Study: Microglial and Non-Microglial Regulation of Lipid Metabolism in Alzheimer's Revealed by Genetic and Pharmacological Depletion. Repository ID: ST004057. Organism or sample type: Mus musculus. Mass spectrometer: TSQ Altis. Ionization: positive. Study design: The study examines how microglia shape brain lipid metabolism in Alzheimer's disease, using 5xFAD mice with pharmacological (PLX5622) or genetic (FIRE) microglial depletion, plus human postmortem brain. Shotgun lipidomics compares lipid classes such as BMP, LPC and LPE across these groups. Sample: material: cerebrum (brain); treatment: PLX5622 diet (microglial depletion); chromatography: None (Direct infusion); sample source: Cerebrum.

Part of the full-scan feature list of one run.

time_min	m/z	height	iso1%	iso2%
0.36	610.3	2.4e5	-	-
0.36	973.7	2.4e5	-	-
0.36	886.3	2.3e5	-	-
0.36	889.2	1.8e5	-	-
0.37	730.9	4.4e5	-	-
0.37	925.6	3.1e5	-	-
0.37	858.4	3.0e5	-	-
0.37	991.3	2.4e5	-	-
0.39	750.1	5.1e5	-	-
0.39	870.9	4.5e5	-	-
0.39	886.7	2.7e5	-	-
0.39	937.6	2.4e5	-	-
0.39	964.4	2.3e5	-	-
0.39	603.5	2.1e5	-	-
0.39	984.9	2.0e5	-	-
0.39	978.6	2.0e5	-	-
0.39	646.4	2.0e5	-	-
0.39	627.3	2.0e5	-	-
0.39	977.4	1.9e5	-	-
0.39	988.1	1.8e5	-	-
0.39	615.7	1.7e5	-	-
0.40	750.8	4.9e5	-	-
0.40	605.4	2.8e5	-	-
0.40	880.1	2.6e5	-	-
0.40	605.0	2.1e5	-	-
0.40	980.6	2.0e5	-	-
0.40	620.1	1.7e5	-	-
0.40	635.5	1.3e5	-	-
0.41	890.8	3.8e5	-	-
0.41	999.4	2.3e5	-	-
0.41	908.0	2.3e5	-	-
0.41	931.5	2.3e5	-	-
0.41	960.6	2.2e5	-	-
0.41	626.8	1.2e5	-	-
0.43	617.4	4.2e5	-	-
0.43	876.9	3.6e5	-	-
0.43	968.7	3.3e5	-	-
0.43	876.5	2.9e5	-	-
0.43	904.5	2.3e5	-	-
0.43	996.2	2.3e5	99	-
0.43	984.0	2.1e5	-	-
0.44	943.5	2.6e5	-	-
0.44	986.3	2.4e5	-	-
0.44	982.9	2.0e5	-	-
0.45	729.0	2.6e5	-	-
0.45	934.9	2.4e5	-	-
0.45	926.9	2.2e5	-	-
0.45	939.2	2.2e5	-	-
0.47	972.6	2.6e5	-	-
0.47	916.7	2.5e5	-	-
0.47	961.8	2.5e5	-	-
0.47	931.7	2.3e5	-	-
0.47	947.9	2.0e5	-	-
0.47	962.4	1.9e5	-	-
0.48	826.7	5.7e5	-	-
0.48	882.7	3.0e5	-	-
0.48	878.3	3.0e5	-	-
0.48	905.4	2.6e5	-	-
0.48	908.5	2.6e5	-	-
0.48	903.0	2.6e5	-	-
0.48	984.6	2.5e5	-	-
0.48	716.1	2.4e5	-	-
0.48	924.0	2.4e5	-	-
0.48	657.4	2.4e5	-	-
0.48	655.7	2.3e5	-	-
0.48	932.4	2.3e5	-	-
0.48	951.3	2.2e5	-	-
0.48	615.2	2.1e5	-	-
0.48	875.3	2.0e5	-	-
0.48	989.0	1.8e5	-	-
0.48	656.4	1.6e5	-	-
0.48	944.3	1.4e5	-	-
0.49	884.3	2.6e5	-	-
0.49	965.3	2.3e5	-	-
0.49	948.9	2.3e5	-	-
0.49	685.8	1.6e5	-	-
0.49	644.3	1.5e5	-	-
0.49	636.2	1.4e5	-	-
0.51	687.6	4.4e5	-	-
0.51	992.9	2.6e5	-	-
0.51	896.0	2.0e5	-	-
0.52	987.6	2.8e5	-	-
0.52	941.9	2.3e5	-	-
0.52	960.2	2.3e5	-	-
0.52	657.8	1.8e5	-	-
0.52	628.3	1.2e5	-	-
0.53	971.1	3.5e5	-	-
0.53	871.7	3.4e5	-	-
0.53	691.4	3.4e5	-	-
0.53	868.5	2.8e5	-	-
0.53	668.8	2.6e5	-	-
0.53	916.1	2.5e5	-	-
0.53	887.1	2.4e5	-	-
0.53	970.0	2.3e5	-	-
0.53	974.3	2.2e5	-	-
0.53	873.9	1.8e5	-	-
0.53	641.3	1.7e5	-	-
0.53	666.9	1.7e5	-	-
0.53	602.1	1.6e5	-	-
0.53	624.8	1.2e5	-	-
